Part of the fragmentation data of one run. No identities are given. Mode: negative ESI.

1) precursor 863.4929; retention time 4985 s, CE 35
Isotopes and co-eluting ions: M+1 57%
736.691	100
789.321	71
850.040	64
552.537	63
502.293	59
409.278	44
498.276	29
441.994	29
795.171	29
232.189	28
485.802	28
829.220	27
409.011	27
312.322	27
239.911	25
485.591	25
312.371	24
238.856	22
267.001	22
442.061	22
736.411	22
480.326	22
264.960	22
735.648	22
736.154	21
264.068	21
265.025	21
497.971	20
238.872	20
526.303	20
300.810	20

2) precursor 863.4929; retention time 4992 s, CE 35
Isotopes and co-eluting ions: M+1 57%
526.229	100
736.688	78
850.018	74
409.276	71
515.105	66
552.496	66
381.056	61
580.813	57
441.996	52
525.891	40
526.316	40
404.335	39
793.735	38
365.952	37
736.223	36
793.435	36
440.355	35
564.659	35
364.975	35
366.234	35
644.513	34
793.101	33
581.047	31
736.357	31
580.699	31
581.766	31
794.067	30
564.993	28
269.724	28
404.161	26
588.118	26
690.676	26
441.879	25
364.948	25
516.128	24
564.562	24

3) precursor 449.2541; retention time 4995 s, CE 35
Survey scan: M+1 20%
281.249	100
409.292	59
334.873	58
421.940	48
245.958	39
377.401	36
207.923	35
245.882	34
291.068	32
388.656	30
227.069	30
215.822	28
232.734	27
271.209	26
232.757	25
415.008	25
271.836	24
271.933	23
377.369	23
361.247	22
377.291	22
415.194	22
334.822	21
201.906	21
414.295	21
240.009	21
232.233	21
354.420	21
388.456	20
126.063	20
271.231	19

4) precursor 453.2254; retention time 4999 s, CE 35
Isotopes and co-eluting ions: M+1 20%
255.233	100
256.236	10
197.035	5

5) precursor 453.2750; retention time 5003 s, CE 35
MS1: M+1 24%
255.233	100
256.236	12

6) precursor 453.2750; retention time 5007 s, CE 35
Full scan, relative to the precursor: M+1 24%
255.233	100
256.237	16
453.276	4
197.035	3

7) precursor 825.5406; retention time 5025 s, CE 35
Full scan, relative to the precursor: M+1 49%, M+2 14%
765.522	100

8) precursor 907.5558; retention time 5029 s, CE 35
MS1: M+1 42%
409.286	100
381.058	49
502.298	44
576.955	34
424.448	30
502.110	30
856.475	29
581.177	29
581.537	28
649.797	26
589.152	26
537.382	26
408.415	25
449.177	23
502.352	23
536.924	22
285.327	22
332.848	21
285.277	21
593.866	21
537.009	20
332.762	19
593.742	19
332.823	19
254.161	19
649.158	18
537.105	17
416.224	17
593.661	17
254.186	17
254.104	16

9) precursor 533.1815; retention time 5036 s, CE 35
459.277	100
489.183	32
409.273	31
488.187	30
230.217	25
415.801	23
314.864	20
486.173	19
269.019	14
173.161	13
224.268	12
245.095	12
357.066	11
268.944	11
494.173	11
302.283	10
243.911	10
196.916	10
408.011	9
493.790	9

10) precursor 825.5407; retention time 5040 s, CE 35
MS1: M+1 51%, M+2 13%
766.528	100
409.272	15
736.687	14
765.524	11
502.282	11
789.291	8
506.601	7
271.318	6
409.364	5
389.660	5
477.552	5
666.465	5
736.393	5
244.988	4
736.067	4
339.816	4
523.004	4
477.443	4
494.577	4
522.822	4
595.329	4
257.201	4
552.340	4
339.735	4
752.507	4
271.236	4
257.087	3
457.287	3
349.176	3
480.468	3
409.171	3
428.712	3
293.720	3
494.541	3
666.586	3
271.337	3

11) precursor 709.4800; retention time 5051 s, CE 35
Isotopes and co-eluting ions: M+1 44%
279.233	100
280.237	11
447.252	9
690.647	4
552.523	4

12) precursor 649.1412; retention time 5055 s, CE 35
605.151	100
315.722	54
237.152	39
431.269	28
552.575	27
385.316	27
381.044	26
270.051	25
385.379	24
431.366	21
639.266	20
482.291	20
484.950	19
465.080	19
408.330	19
438.883	19
392.371	19
380.996	18

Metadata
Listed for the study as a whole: Petroselinum crispum, blank sample
Acquired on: LTQ-FT (Thermo Fisher Scientific)
Run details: tissue: shoot; cultivar: Paramount; organism: Petroselinum crispum; treatment: greenhouse grown, 15N labeled
Project: LC-MS analysis of parsley
Accession: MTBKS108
